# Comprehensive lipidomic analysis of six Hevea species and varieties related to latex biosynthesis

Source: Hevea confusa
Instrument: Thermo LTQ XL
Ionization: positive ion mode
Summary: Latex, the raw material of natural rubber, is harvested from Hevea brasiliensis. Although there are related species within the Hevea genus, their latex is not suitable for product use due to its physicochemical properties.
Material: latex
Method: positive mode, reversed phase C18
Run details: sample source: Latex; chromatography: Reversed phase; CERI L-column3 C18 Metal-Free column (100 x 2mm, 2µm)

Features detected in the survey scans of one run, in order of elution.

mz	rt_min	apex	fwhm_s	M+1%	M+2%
299.1	33.00	5.4e3	12	-	-
223.1	33.03	2.1e3	8	-	-
341.1	33.05	3.7e3	13	-	-
281.1	33.10	3.8e3	6	-	-
221.0	33.10	3.6e3	7	-	-
401.1	33.11	2.8e3	12	-	-
282.9	33.12	3.8e3	37	-	-
1146.6	33.16	2.7e3	45	-	-
1106.6	33.18	3.1e3	18	-	-
359.0	33.20	4.4e3	20	-	-
299.1	33.21	5.2e3	13	-	-
221.1	33.23	3.7e3	8	-	-
603.5	33.24	2.5e3	15	-	-
341.1	33.26	4.6e3	6	-	-
503.1	33.28	3.2e3	29	-	-
255.9	33.33	3.9e3	32	-	-
281.1	33.33	3.4e3	17	-	-
299.1	33.34	4.5e3	5	-	-
203.2	33.42	1.9e3	9	-	-
341.1	33.49	4.8e3	10	-	-
221.1	33.49	4.5e3	8	-	-
299.1	33.53	5.8e3	18	-	-
281.1	33.57	3.6e3	26	-	-
221.1	33.66	3.7e3	17	-	-
255.9	33.66	3.0e3	22	-	-
281.1	33.71	2.2e3	5	-	-
341.1	33.74	4.0e3	13	-	-
282.9	33.80	2.2e3	10	-	-
281.1	33.81	2.7e3	6	-	-
225.1	33.81	1.7e3	12	-	-
281.0	33.89	3.4e3	10	-	-
1129.9	33.91	5.7e3	54	-	-
503.1	33.94	3.2e3	14	-	-
225.0	34.02	1.9e3	6	-	-
221.1	34.05	5.4e3	9	-	-
341.1	34.05	3.7e3	3	-	-
282.9	34.11	2.9e3	13	-	-
256.0	34.12	1.9e3	5	-	-
1106.7	34.18	3.3e3	59	-	-
221.1	34.19	3.2e3	3	-	-
281.0	34.21	4.4e3	60	-	-
341.1	34.23	4.5e3	10	-	-
223.0	34.23	2.3e3	6	-	-
219.2	34.27	2.9e3	17	-	-
203.1	34.27	2.0e3	8	-	-
299.1	34.32	4.8e3	6	-	-
1146.6	34.40	3.0e3	31	-	-
1129.9	34.42	4.8e3	8	-	-
255.9	34.44	2.5e3	6	-	-
341.1	34.45	4.0e3	13	-	-
225.1	34.51	3.0e3	5	-	-
341.1	34.52	3.9e3	8	-	-
503.1	34.54	3.0e3	50	-	-
219.2	34.54	2.0e3	9	-	-
281.1	34.60	2.1e3	8	-	-
282.9	34.67	1.7e3	9	-	-
341.1	34.75	4.2e3	3	-	-
223.1	34.75	1.8e3	6	-	-
219.2	34.78	2.2e3	7	-	-
